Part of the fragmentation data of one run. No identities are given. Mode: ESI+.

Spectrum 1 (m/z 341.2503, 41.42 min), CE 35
323.257 999
305.316 28
299.257 17
247.239 59
245.176 18
231.110 26
217.233 27
215.093 11
203.233 16
187.178 12
175.169 13
161.154 29
149.142 25
147.137 19

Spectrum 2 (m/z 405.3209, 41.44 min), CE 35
394.474 15
388.995 14
388.180 45
387.257 999
386.162 84
385.006 12
373.001 28
369.070 21
365.082 23
360.083 52
359.065 259
358.309 18
357.102 37
356.041 32
355.064 114
343.375 59
342.225 213
341.245 791
339.101 13
336.972 14
271.144 17
169.207 16

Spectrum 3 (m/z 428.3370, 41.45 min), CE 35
419.421 28
411.048 109
410.201 326
407.918 69
407.183 58
405.359 23
404.670 571
397.253 47
393.237 30
392.107 34
387.168 999
383.448 29
379.071 97
372.843 18
371.230 26
370.370 21
364.157 34
341.248 25
281.224 18
261.081 24
241.938 20
185.137 25

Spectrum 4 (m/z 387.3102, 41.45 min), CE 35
378.259 15
369.189 24
151.124 157
137.032 24
135.075 999
133.051 110
119.068 128
115.122 16

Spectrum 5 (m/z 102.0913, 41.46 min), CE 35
99.342 18
90.452 270
85.056 41
81.620 999
74.236 208
61.044 34
60.170 976

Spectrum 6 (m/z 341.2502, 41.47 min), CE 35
323.227 999
305.260 33
299.234 17
247.233 60
245.264 19
231.194 16
189.214 12
187.210 13
175.046 10
163.104 11
161.158 20
147.032 20
135.165 48
121.147 41

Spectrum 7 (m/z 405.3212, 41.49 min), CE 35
394.903 37
389.349 13
388.265 49
387.167 999
382.805 17
374.148 11
373.083 35
370.250 12
369.066 39
365.320 24
360.107 85
359.051 331
357.116 14
356.093 26
355.102 104
343.236 28
342.307 135
341.250 828
337.307 16
327.208 24
265.175 13
239.093 15

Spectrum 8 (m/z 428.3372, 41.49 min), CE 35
419.888 25
411.082 85
410.164 79
405.030 184
404.416 237
403.305 24
397.219 37
393.172 57
387.858 21
387.224 999
386.150 34
383.169 57
382.038 72
378.972 28
370.394 28
340.999 51
336.192 22
311.389 32
281.281 22
272.850 27
252.907 31
223.198 19

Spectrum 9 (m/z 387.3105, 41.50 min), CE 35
369.084 12
151.067 182
137.069 24
135.075 999
133.066 122
119.044 137
115.145 13

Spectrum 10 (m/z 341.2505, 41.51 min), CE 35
323.254 999
305.271 36
299.101 15
245.160 26
231.139 22
217.134 21
203.185 11
191.071 11
189.168 10
175.085 16
173.097 16
165.092 11
161.124 21
157.168 13
149.181 25
147.154 17

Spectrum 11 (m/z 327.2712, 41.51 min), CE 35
309.276 999
291.198 32
281.205 15
267.212 10
249.244 87
213.099 62
199.248 14
197.143 11
179.086 10
169.115 21
155.131 16
131.105 14
111.091 26

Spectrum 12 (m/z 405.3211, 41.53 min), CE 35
403.321 33
395.854 19
394.772 24
388.328 31
387.117 999
385.381 22
372.998 36
368.986 56
365.388 30
360.159 48
359.105 250
358.399 32
356.335 40
355.146 77
343.413 50
342.240 161
341.204 745
323.160 14
278.911 15
169.059 13
154.980 27
149.025 12

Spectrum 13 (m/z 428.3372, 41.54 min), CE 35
419.228 23
414.394 20
412.008 63
411.098 23
410.128 111
407.475 32
404.858 462
404.054 203
402.814 16
397.166 29
387.273 999
383.470 49
380.945 18
379.274 54
371.327 20
365.425 19
348.670 14
297.004 17
286.250 16
237.980 25
225.176 14
201.152 18

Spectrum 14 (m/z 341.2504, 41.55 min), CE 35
323.336 999
305.231 34
299.351 13
247.236 50
245.266 19
231.251 22
217.162 24
205.208 11
175.227 11
173.193 10
163.131 12
161.193 14
147.049 19
135.150 45

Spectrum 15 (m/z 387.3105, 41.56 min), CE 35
378.317 12
369.345 16
151.021 177
137.118 22
135.069 999
133.071 128
119.044 123
115.137 13

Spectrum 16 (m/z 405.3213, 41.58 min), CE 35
403.207 12
396.424 11
394.429 24
388.270 36
387.173 999
374.357 10
373.277 22
369.242 14
367.284 10
364.966 25
360.228 33
359.154 137
358.380 48
356.344 26
355.174 59
343.337 17
342.288 67
341.255 539
327.378 12
267.208 12

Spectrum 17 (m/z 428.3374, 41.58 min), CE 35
410.267 343
404.960 489
404.271 400
403.048 60
401.087 28
397.104 132
392.451 40
387.291 999
382.028 27
379.206 92
372.103 31
369.260 49
365.311 31
354.096 68
341.037 44
324.282 53
323.238 33
286.881 30
283.881 74
271.226 57
268.974 79
228.136 27

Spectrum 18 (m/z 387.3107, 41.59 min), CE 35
378.397 11
369.086 15
176.099 14
151.077 175
137.109 24
135.072 999
133.072 120
119.035 150

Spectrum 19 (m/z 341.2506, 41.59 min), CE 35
323.234 999
305.349 28
299.205 18
247.281 57
245.112 25
231.215 24
217.216 19
203.158 16
189.140 13
187.086 11
165.125 10
163.192 13
161.163 17
149.161 24
147.166 21
109.108 24
107.130 12

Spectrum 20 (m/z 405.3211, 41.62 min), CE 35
395.417 17
389.192 11
388.185 33
387.175 999
385.376 17
374.084 12
372.744 38
368.933 25
365.283 18
360.154 20
359.117 146
358.439 21
357.184 11
355.101 57
343.401 13
342.258 107
341.223 392
326.894 10
323.291 11
154.928 14

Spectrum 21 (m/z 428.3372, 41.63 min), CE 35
419.380 30
414.507 29
411.108 94
410.184 135
408.991 19
405.235 141
397.084 30
393.206 24
391.943 30
387.319 999
383.397 65
382.363 62
379.051 67
365.046 44
354.294 26
324.351 35
302.111 40
287.029 18
271.196 20
269.728 50
263.273 19
157.197 24

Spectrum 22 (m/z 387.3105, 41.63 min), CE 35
368.798 12
175.900 15
151.065 174
137.112 30
135.052 999
133.095 128
119.050 131
115.143 11

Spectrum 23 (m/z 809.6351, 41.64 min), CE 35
794.495 664
792.631 457
791.698 266
774.364 845
766.325 244
764.586 147
725.635 433
706.995 268
698.312 638
684.727 171
626.355 279
602.399 171
528.139 476
509.541 445
393.187 147
307.098 999

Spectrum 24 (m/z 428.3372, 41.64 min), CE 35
411.979 23
411.245 256
410.456 24
405.855 193
405.114 135
403.670 24
401.469 18
393.180 20
390.335 44
388.326 228
387.464 140
383.388 85
381.413 42
358.801 121
358.187 42
341.130 999
324.227 17
288.159 18
225.209 16
209.021 16
176.956 17
161.201 24

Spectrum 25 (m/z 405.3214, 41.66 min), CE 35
403.284 23
395.667 12
388.175 44
387.187 999
386.010 35
384.989 12
383.169 13
372.900 22
365.194 12
360.176 45
359.202 141
358.224 22
356.416 33
355.109 81
344.347 13
343.154 26
342.352 122
341.260 506
155.139 13

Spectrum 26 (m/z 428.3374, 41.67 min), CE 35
416.425 16
412.241 28
411.275 14
410.044 101
404.837 293
404.074 63
402.864 14
401.252 24
397.304 54
393.242 14
387.236 999
383.380 28
382.745 49
379.054 24
369.222 15
365.394 28
364.206 26
297.942 21
287.117 16
273.846 13
270.293 23
218.256 11

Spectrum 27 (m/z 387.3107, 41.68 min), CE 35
378.321 15
175.795 12
151.121 162
137.155 22
135.058 999
133.079 124
119.144 127
115.103 14

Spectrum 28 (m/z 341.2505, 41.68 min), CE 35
323.232 999
305.324 26
299.154 13
259.106 10
245.179 21
231.275 28
217.243 26
205.223 10
189.067 17
175.118 19
173.217 11
161.151 23
147.169 25
123.123 14
121.145 37

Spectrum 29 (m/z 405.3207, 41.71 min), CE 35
394.841 30
389.218 14
388.323 40
387.152 999
385.433 14
374.928 13
373.862 13
373.018 32
368.772 27
365.239 19
360.258 64
359.154 224
357.140 33
356.365 16
355.145 90
354.189 12
343.205 44
342.259 158
341.216 744
339.265 15
271.229 11
137.083 11

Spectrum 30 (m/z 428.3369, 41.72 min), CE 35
413.313 18
412.275 54
411.352 25
407.804 13
405.251 63
403.450 66
397.241 27
393.015 24
387.231 999
383.295 32
382.397 104
379.304 35
365.212 37
354.993 15
338.265 22
327.237 22
324.995 21
269.278 25
259.978 15
237.195 27
211.128 25
188.093 25

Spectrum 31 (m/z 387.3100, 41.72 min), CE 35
369.308 10
175.788 15
151.073 166
137.149 27
135.056 999
133.068 125
119.076 132

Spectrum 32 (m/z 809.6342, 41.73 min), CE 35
793.794 765
792.437 411
771.998 427
765.430 999
764.751 482
764.072 282
751.452 174
705.210 341
698.291 226
625.555 309
598.481 457
456.284 410
415.176 294
348.730 319
293.098 451

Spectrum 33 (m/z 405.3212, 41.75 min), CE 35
395.718 13
389.254 11
388.311 46
387.203 999
372.406 17
368.983 20
365.265 11
360.179 40
359.039 153
355.232 26
342.945 21
342.210 117
341.156 427
330.109 13
155.016 13
151.127 10

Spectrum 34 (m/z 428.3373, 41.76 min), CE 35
418.728 58
412.120 85
411.259 81
410.142 156
392.959 60
388.441 42
387.249 999
383.261 48
379.155 87
372.384 36
365.085 29
356.301 47
341.238 31
324.159 34
309.241 82
299.085 38
294.276 32
288.164 28
270.037 42
256.107 36
214.968 50
129.096 28

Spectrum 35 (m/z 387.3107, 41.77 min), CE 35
371.209 12
369.390 13
175.967 10
151.130 157
137.049 25
135.056 999
133.050 130
119.075 128
115.119 13

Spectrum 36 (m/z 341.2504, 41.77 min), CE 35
323.225 999
305.349 30
299.246 14
247.258 58
245.301 23
231.284 30
217.197 24
203.140 16
175.226 18
173.196 15
161.208 21
149.182 31
147.051 12
109.141 22

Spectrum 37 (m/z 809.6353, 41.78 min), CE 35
792.138 819
778.811 431
736.366 695
726.202 217
722.657 581
707.699 999
642.251 780
619.969 234
613.682 379
542.336 856
534.265 218
529.931 249
405.074 360

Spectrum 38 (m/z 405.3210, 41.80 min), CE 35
403.816 50
395.453 22
394.316 39
389.005 20
388.232 90
387.274 999
372.925 36
371.919 38
365.207 40
360.107 82
358.981 372
357.393 26
356.174 46
355.146 75
354.368 23
343.167 40
342.314 187
341.224 973
327.093 28
322.958 22
155.137 32
123.004 20

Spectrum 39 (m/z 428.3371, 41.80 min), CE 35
412.069 40
410.965 91
410.074 175
404.730 474
403.451 44
398.349 24
397.307 27
393.117 52
387.987 24
387.209 999
383.459 36
382.463 142
379.032 33
376.958 25
365.043 41
361.228 35
323.227 19
292.957 23
268.740 81
185.152 37
155.093 25
133.075 20

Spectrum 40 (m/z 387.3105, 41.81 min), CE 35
378.403 13
369.200 14
175.818 13
151.028 188
137.098 22
135.065 999
133.080 116
119.069 129
115.065 11

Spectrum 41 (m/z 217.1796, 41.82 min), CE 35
200.144 83
199.124 999
198.078 100
176.161 80
171.890 12
171.017 206
160.204 101
159.093 85
156.120 14
154.861 43
145.179 16
141.097 16
129.935 18
129.146 84
120.989 70
109.123 53
95.077 57
86.916 31

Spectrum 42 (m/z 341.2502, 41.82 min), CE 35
323.263 999
305.251 27
299.277 18
245.069 21
231.248 26
217.235 20
205.221 12
203.179 17
187.041 10
173.160 13
157.045 13
135.117 43
121.104 36
109.149 19

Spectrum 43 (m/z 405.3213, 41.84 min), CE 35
402.846 10
395.891 12
388.226 50
387.181 999
384.660 12
372.825 20
369.371 10
360.151 17
358.991 160
355.333 56
354.094 17
343.129 29
342.218 139
341.225 459
297.002 11
282.936 11
153.135 11

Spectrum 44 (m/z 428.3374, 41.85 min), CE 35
419.479 80
418.284 44
411.114 47
410.365 152
409.724 100
404.813 768
403.945 264
401.212 71
395.050 52
393.066 37
387.317 999
383.029 162
382.072 215
379.209 87
372.394 42
351.284 82
341.286 107
316.133 49
269.162 61
261.861 140
260.114 63
151.133 57

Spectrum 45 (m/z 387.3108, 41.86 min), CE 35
378.265 15
369.318 11
175.920 11
151.032 166
137.030 23
135.060 999
133.166 125
115.048 11

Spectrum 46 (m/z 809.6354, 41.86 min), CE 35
792.985 999
791.621 213
764.416 557
763.600 301
727.328 338
710.092 676
654.881 406
635.221 234
575.316 857
481.417 527
447.190 231
419.168 299
405.708 279
371.235 231
295.321 885

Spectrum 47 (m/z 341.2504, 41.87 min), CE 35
323.237 999
305.210 25
299.291 18
259.166 10
245.160 19
231.179 23
217.115 28
203.154 10
189.167 15
183.094 13
175.175 15
161.162 25
149.170 28
147.111 20
121.098 40
109.144 16

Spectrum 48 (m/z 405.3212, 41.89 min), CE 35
403.658 31
394.388 26
388.224 57
387.165 999
385.806 46
372.987 37
369.132 45
365.270 29
360.197 56
359.172 220
357.302 22
356.221 24
355.286 74
345.315 23
343.341 47
342.200 226
341.222 902
338.905 21
337.189 32
307.330 14
285.115 18
265.199 15

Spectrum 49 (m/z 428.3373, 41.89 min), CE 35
411.888 56
411.060 51
410.343 87
409.245 26
405.015 395
404.308 285
397.317 93
393.195 27
392.443 27
390.661 31
387.302 999
383.134 58
379.149 55
370.305 28
369.294 25
365.057 46
329.069 35
315.966 28
227.013 37
194.947 25
179.005 24
171.183 24

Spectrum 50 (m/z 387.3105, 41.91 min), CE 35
378.351 16
371.414 10
326.354 14
151.030 166
137.107 23
135.073 999
133.116 126
119.039 135
115.028 14

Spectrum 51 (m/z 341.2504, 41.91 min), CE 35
323.240 999
305.245 39
299.282 22
245.178 19
231.226 25
216.975 22
203.185 10
189.183 13
187.195 13
177.163 14
175.138 14
161.053 25
149.128 33
147.175 25
121.114 39

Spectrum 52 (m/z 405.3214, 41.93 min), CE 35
395.664 13
394.652 24
389.315 11
388.247 46
387.279 999
372.940 17
369.314 30
367.878 13
365.222 14
360.195 28
359.307 124
358.681 90
356.995 21
355.141 84
351.355 13
347.130 16
342.286 139
341.227 569
329.219 13
327.126 13
299.150 14
155.101 22

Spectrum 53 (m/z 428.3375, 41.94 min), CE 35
425.938 17
419.188 49
411.230 46
410.393 110
409.312 17
404.701 580
393.053 22
387.225 999
383.163 37
379.061 43
371.273 15
353.336 18
343.161 20
337.786 26
296.248 20
286.740 20
284.274 16
274.282 21
270.955 34
269.254 36
167.176 15
163.081 27

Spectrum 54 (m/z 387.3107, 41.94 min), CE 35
369.423 15
368.716 13
151.168 166
137.060 27
135.059 999
133.083 143
115.148 12

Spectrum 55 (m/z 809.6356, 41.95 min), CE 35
792.205 999
773.713 212
766.347 323
765.650 230
730.322 126
705.322 355
686.186 69
663.537 310
628.169 82
621.424 152
569.260 259
563.234 553
550.505 285
515.815 169
508.156 146
463.171 120
402.903 327
313.184 536

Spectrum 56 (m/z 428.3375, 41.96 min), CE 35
411.984 67
411.253 246
408.897 23
407.838 50
405.740 117
404.796 125
401.165 24
397.909 40
394.944 20
393.284 60
388.318 185
387.474 93
383.217 103
380.162 21
358.336 183
341.038 999
325.038 16
318.359 20
287.148 45
232.252 26
231.157 44
177.125 29

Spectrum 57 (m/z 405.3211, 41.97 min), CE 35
403.794 65
394.444 21
389.411 20
388.286 88
387.275 999
385.355 22
372.821 62
370.044 18
369.240 46
361.344 19
360.122 92
359.006 346
357.084 32
356.220 43
355.180 102
343.374 62
342.248 267
341.251 978
337.173 32
281.297 20
155.030 23
151.198 26

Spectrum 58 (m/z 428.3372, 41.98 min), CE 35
419.747 38
412.158 36
411.146 35
410.300 95
404.824 407
404.135 344
393.718 28
392.252 35
387.898 13
387.254 999
381.743 36
379.236 33
368.200 20
364.942 29
341.195 13
312.049 23
287.117 18
286.306 15
284.118 13
269.197 18
246.126 19
217.044 14

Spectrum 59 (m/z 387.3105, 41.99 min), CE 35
378.283 13
369.249 10
326.378 16
175.896 13
151.037 171
137.021 25
135.074 999
133.075 124
119.042 118
115.156 10

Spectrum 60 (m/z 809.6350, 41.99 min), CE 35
792.360 999
791.289 467
775.139 276
773.436 473
765.087 782
754.317 345
743.463 221
728.747 361
649.287 663
543.236 265
529.198 448
508.070 270
438.535 307
423.286 460
381.761 236
337.164 162

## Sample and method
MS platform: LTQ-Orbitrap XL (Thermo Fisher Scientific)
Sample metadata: a blank or control run
Project: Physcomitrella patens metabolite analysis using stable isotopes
